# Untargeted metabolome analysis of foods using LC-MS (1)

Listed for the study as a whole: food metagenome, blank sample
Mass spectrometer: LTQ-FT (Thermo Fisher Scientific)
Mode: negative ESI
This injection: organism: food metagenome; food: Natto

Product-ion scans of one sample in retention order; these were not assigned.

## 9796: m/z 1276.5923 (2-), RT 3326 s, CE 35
[1977.676]=257;
[1435.448]=234;
[1393.454]=999;
[1257.529]=402;
[1229.699]=229;
[1201.612]=493;
[1188.892]=147;
[1159.498]=962;
[1117.550]=274;
[867.568]=159

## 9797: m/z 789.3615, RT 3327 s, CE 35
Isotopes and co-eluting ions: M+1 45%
[771.484]=315;
[770.871]=116;
[760.504]=97;
[759.411]=999;
[715.453]=68;
[702.494]=90;
[555.434]=246;
[408.280]=72;
[276.102]=91;
[261.237]=111

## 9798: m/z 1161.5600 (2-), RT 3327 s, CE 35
[1119.545]=480;
[1118.543]=999;
[1117.492]=195;
[1101.620]=287;
[1100.558]=891;
[1014.519]=218;
[1010.636]=250;
[968.501]=535;
[927.456]=165;
[926.560]=264

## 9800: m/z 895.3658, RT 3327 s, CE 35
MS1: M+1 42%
[877.350]=999;
[687.368]=214;
[607.381]=56

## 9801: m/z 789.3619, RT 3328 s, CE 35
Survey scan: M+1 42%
[771.414]=397;
[760.364]=90;
[759.419]=999;
[715.461]=72;
[702.409]=99;
[555.364]=262;
[408.271]=62;
[367.251]=45;
[276.173]=50;
[261.151]=97

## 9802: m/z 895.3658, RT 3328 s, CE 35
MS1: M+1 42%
[878.346]=652;
[877.384]=999;
[688.488]=114;
[687.377]=180;
[608.514]=26;
[607.428]=67

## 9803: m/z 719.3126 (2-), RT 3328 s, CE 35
[709.550]=332;
[701.446]=354;
[700.346]=735;
[697.099]=498;
[689.294]=267;
[688.399]=270;
[683.457]=196;
[675.448]=161;
[674.469]=999;
[639.036]=164

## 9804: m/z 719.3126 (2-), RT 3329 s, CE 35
[798.549]=104;
[709.908]=262;
[701.384]=921;
[689.485]=169;
[675.460]=999;
[632.343]=366;
[615.627]=185;
[614.662]=385;
[587.573]=294;
[570.600]=107

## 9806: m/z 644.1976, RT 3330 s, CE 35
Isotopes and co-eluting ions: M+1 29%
[613.411]=35;
[443.381]=49;
[431.169]=104;
[269.049]=432;
[212.046]=999

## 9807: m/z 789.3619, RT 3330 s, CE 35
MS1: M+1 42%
[771.435]=345;
[760.378]=88;
[759.413]=999;
[715.428]=70;
[702.353]=100;
[555.351]=226;
[408.295]=57;
[367.192]=43;
[276.218]=46;
[261.205]=123

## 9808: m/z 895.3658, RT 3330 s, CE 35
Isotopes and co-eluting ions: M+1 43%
[878.331]=470;
[877.387]=999;
[688.385]=98;
[687.373]=173;
[607.448]=72

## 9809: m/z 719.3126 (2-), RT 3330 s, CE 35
[703.736]=177;
[701.352]=212;
[700.291]=999;
[688.460]=201;
[675.542]=202;
[674.470]=986;
[656.408]=256;
[630.451]=169;
[603.210]=154;
[597.853]=163
